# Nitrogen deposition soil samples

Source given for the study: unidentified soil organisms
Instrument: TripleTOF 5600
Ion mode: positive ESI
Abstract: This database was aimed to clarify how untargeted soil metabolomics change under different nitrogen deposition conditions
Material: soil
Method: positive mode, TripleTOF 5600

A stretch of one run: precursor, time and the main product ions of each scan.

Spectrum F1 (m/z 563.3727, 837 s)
173.0801 8
276.2329 28
282.2854 8
318.2766 14
346.1536 4
360.3242 27
381.2906 4
546.2542 15
546.2668 6
563.3719 100

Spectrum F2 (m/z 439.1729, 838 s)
80.0510 36
82.9433 8
107.0526 26
133.0657 20
134.0656 10
276.2293 7
318.2874 80
360.3178 16
371.1507 11
439.1742 100

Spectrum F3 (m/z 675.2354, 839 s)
358.3023 9
359.3118 11
401.3420 6
402.3540 7
639.5668 7
640.5681 8
640.5923 25
658.5879 9
658.6135 3
675.2294 100

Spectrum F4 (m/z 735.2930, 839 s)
395.1801 18
497.1844 11
664.5865 29
668.5961 10
682.5796 10
682.6117 13
691.5934 29
691.6412 24
718.5898 3
735.2983 100

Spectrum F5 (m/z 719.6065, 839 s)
384.3256 15
385.3279 23
401.3509 17
402.3533 19
666.5978 100
684.6030 24
702.6190 48
719.6042 41

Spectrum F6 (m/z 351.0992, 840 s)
117.1039 5
314.9290 6
351.0974 100

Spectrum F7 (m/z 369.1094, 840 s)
46.0683 15
67.0551 9
87.0476 16
96.9243 42
99.0431 17
101.0615 26
102.0627 17
107.9695 18
108.0549 12
198.1860 100

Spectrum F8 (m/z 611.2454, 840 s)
73.0458 26
221.0826 35
266.9999 46
267.9984 50
281.0498 58
355.0671 77
356.0576 33
356.0738 100
401.9785 25
401.9926 25

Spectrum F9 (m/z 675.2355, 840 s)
358.3102 6
359.3176 6
375.3311 7
376.3340 9
385.3293 8
401.3529 5
402.3621 7
640.5850 42
658.5960 17
675.2326 100

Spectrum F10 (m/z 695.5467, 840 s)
650.6647 9
659.6033 3
695.5536 100

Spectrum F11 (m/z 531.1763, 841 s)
395.1840 33
531.1760 100

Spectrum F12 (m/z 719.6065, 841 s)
384.3258 16
385.3289 27
401.3513 15
402.3545 23
665.5919 3
666.5982 100
684.6064 23
702.6212 45
719.6024 47

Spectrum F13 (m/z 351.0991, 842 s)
74.0962 5
351.0989 100

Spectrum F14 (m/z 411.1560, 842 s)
80.0478 2
98.9207 1
108.0826 1
133.0637 2
217.0242 6
332.2898 5
411.1544 100

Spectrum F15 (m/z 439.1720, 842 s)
80.0493 23
91.0585 10
107.0507 18
108.0576 2
276.2296 30
318.2659 6
353.1358 8
360.3229 20
404.2010 4
439.1680 100

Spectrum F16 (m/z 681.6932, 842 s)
100.1123 5
364.3565 9
381.3839 37
645.6287 100
663.6376 28

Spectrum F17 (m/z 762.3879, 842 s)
364.3548 25
373.1967 22
381.3815 100
384.3318 23
385.3275 19
402.3574 25
645.6182 33
666.6063 22
667.6049 78
762.3815 40

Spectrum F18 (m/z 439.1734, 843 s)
80.0505 28
94.0649 4
108.0524 4
133.0611 5
134.0688 5
163.0788 4
276.2271 2
318.2651 10
360.3243 16
439.1688 100

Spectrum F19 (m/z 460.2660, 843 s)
80.0499 9
136.1076 3
213.0981 21
255.1359 13
255.1505 8
255.1641 8
297.1949 34
339.2414 32
339.2570 29
381.2965 100

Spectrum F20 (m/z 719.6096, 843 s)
384.3264 16
385.3304 26
401.3491 16
402.3552 23
666.5985 100
684.6080 22
702.6198 54
719.6064 50

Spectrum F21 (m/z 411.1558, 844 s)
217.0210 63
327.0711 18
353.1385 100

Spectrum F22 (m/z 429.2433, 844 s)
371.1444 9
429.2449 100

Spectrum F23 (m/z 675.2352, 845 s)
358.3078 12
359.3079 7
384.3202 11
385.3221 6
401.3509 7
639.5751 5
640.5856 43
657.6010 6
658.6027 9
675.2346 100

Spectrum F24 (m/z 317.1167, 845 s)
86.0921 63
86.0976 21
96.9218 100
105.0767 23
164.9249 87
257.1299 36

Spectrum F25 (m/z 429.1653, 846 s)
117.1033 61
195.0303 45
341.0195 15
429.1653 100

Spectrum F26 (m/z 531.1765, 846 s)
73.0297 1
89.0574 2
395.1906 9
531.1789 100

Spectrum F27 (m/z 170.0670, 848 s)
66.0213 10
68.9837 100
84.9612 3
86.9936 33
96.9881 3
110.0089 16

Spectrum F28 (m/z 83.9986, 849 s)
40.0206 3
41.0307 7
41.0419 15
42.0363 32
43.0575 4
56.9687 3
57.9363 100

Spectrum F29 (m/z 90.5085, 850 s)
41.0300 10
42.0360 4
49.9892 8
56.9677 6
57.9369 100
73.9301 4
83.9382 18
84.9449 8

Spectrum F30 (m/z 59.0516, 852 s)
41.0419 13
42.0145 10
42.8988 9
43.0216 100
44.0300 4
53.0057 5
59.0507 16

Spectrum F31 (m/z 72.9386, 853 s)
42.0181 19
43.0040 29
43.0210 100
45.0354 33
53.0409 22
55.0557 28
55.9381 34
58.0423 17
63.9308 6
72.9399 32

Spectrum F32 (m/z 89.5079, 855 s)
43.0217 4
55.9373 37
56.9391 3
68.9954 4
71.9309 7
72.9384 12
81.9383 100
82.9961 10

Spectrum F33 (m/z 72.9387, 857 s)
43.0214 100
45.0382 47
49.9909 30
53.0401 9
55.0573 24
58.0434 3
72.9400 43

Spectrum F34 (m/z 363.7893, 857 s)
156.8889 25
172.8644 29
173.8887 21
215.7867 43
218.8654 27
244.9427 28
246.8113 28
274.8043 78
303.9977 39
318.7938 100

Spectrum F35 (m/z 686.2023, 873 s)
223.0687 9
341.0113 25
342.0165 14
355.0663 14
357.0782 29
402.9872 8
430.0850 24
431.0864 40
431.1072 8
686.1968 100
